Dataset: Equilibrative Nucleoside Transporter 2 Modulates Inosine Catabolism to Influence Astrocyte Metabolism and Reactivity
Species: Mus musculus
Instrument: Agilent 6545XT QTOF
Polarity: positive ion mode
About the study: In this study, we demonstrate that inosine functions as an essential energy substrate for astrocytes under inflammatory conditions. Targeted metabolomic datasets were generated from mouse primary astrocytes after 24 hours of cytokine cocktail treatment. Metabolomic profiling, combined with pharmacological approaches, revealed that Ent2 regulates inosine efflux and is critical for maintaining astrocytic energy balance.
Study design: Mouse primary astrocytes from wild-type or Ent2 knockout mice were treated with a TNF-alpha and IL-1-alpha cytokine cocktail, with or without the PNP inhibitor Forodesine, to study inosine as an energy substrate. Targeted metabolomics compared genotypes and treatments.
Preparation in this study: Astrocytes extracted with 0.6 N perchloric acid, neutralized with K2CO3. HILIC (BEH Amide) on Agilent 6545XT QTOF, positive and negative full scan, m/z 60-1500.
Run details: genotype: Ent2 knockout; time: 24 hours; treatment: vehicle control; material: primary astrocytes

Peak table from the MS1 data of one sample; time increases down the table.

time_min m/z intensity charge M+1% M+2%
11.46 463.317 3.4e2 - - -
11.47 449.359 5.8e2 - - -
11.47 152.070 4.0e2 - - -
11.48 123.055 3.3e2 - - -
11.49 196.169 3.1e2 - - -
11.50 399.347 1.0e3 - - -
11.51 195.122 3.4e2 - - -
11.52 119.087 3.3e2 - - -
11.52 166.086 2.6e2 - - -
11.53 205.035 3.0e2 - - -
11.54 437.097 1.5e3 - - -
11.56 128.070 4.7e2 - - -
11.57 619.180 3.9e2 - - -
11.57 95.060 3.0e2 - - -
11.57 98.975 3.0e2 - - -
11.58 104.071 1.2e3 - - -
11.58 382.876 3.2e2 - - -
11.58 157.169 3.0e2 - - -
11.58 88.076 3.0e2 - - -
11.58 152.070 2.7e2 - - -
11.59 413.265 5.0e2 - - -
11.60 111.080 5.1e2 - - -
11.60 244.931 3.3e2 - - -
11.62 288.288 2.7e2 - - -
11.63 83.050 3.2e2 - - -
11.64 137.097 3.8e2 - - -
11.64 680.479 3.6e2 - - -
11.65 142.122 3.7e2 - - -
11.66 111.044 3.5e2 - - -
11.66 114.092 2.3e2 - - -
11.70 436.112 5.6e2 - - -
11.72 663.453 3.0e2 - - -
11.76 109.065 6.0e2 - - -
11.80 304.899 7.4e2 - - -
11.80 359.123 3.3e2 - - -
11.81 55.054 3.3e2 - - -
11.81 123.055 3.1e2 - - -
11.81 112.095 2.8e2 - - -
11.82 157.169 3.4e2 - - -
11.82 169.086 6.0e2 - - -
11.82 124.085 3.4e2 - - -
11.82 105.954 2.9e2 - - -
11.83 128.070 3.0e2 - - -
11.83 155.107 2.9e2 - - -
11.84 110.097 4.3e2 - - -
11.86 112.076 4.3e2 - - -
11.87 94.065 3.0e2 - - -
11.87 74.096 3.6e2 - - -
11.89 111.081 4.5e2 - - -
11.89 100.076 3.4e2 - - -
11.89 155.108 2.8e2 - - -
11.90 195.123 3.4e2 - - -
11.91 759.219 4.6e2 - - -
11.92 109.065 4.2e2 - - -
11.92 438.100 3.4e2 - - -
11.94 111.044 3.7e2 - - -
11.95 758.219 7.4e2 - - -
11.95 152.070 3.8e2 - - -
11.96 760.218 4.1e2 - - -
11.96 250.891 2.8e2 - - -
11.98 124.076 5.6e2 - - -
11.98 153.138 3.6e2 - - -
11.98 132.077 3.3e2 - - -
11.99 137.097 3.3e2 - - -
11.99 98.975 2.8e2 - - -
12.01 112.095 3.2e2 - - -
12.02 141.091 2.8e2 - - -
12.02 114.092 3.1e2 - - -
12.03 159.168 3.2e2 - - -
12.04 110.096 3.5e2 - - -
12.05 391.284 5.1e2 - - -
12.05 108.080 3.1e2 - - -
12.07 225.132 4.0e2 - - -
12.08 250.987 5.3e2 - - -
12.08 155.108 3.6e2 - - -
12.09 320.873 4.3e2 - - -
12.09 143.117 2.8e2 - - -
12.10 359.124 2.6e2 - - -
12.12 153.138 4.1e2 - - -
12.12 157.169 3.6e2 - - -
12.12 832.237 3.0e2 - - -
12.12 83.050 2.9e2 - - -
12.12 211.133 2.5e2 - - -
12.12 239.127 2.5e2 - - -
12.14 100.076 3.3e2 - - -
12.15 123.055 3.6e2 - - -
12.15 78.985 3.3e2 - - -
12.15 155.108 2.8e2 - - -
12.15 118.122 2.8e2 - - -
12.15 152.070 2.7e2 - - -
12.16 463.316 3.0e2 - - -
12.16 112.076 3.4e2 - - -
12.17 111.080 6.1e2 - - -
12.17 55.054 3.2e2 - - -
12.19 128.070 3.5e2 - - -
12.21 91.054 6.1e2 - - -
12.22 83.050 3.4e2 - - -
12.22 152.107 3.0e2 - - -
12.23 110.096 3.5e2 - - -
12.25 94.065 3.8e2 - - -
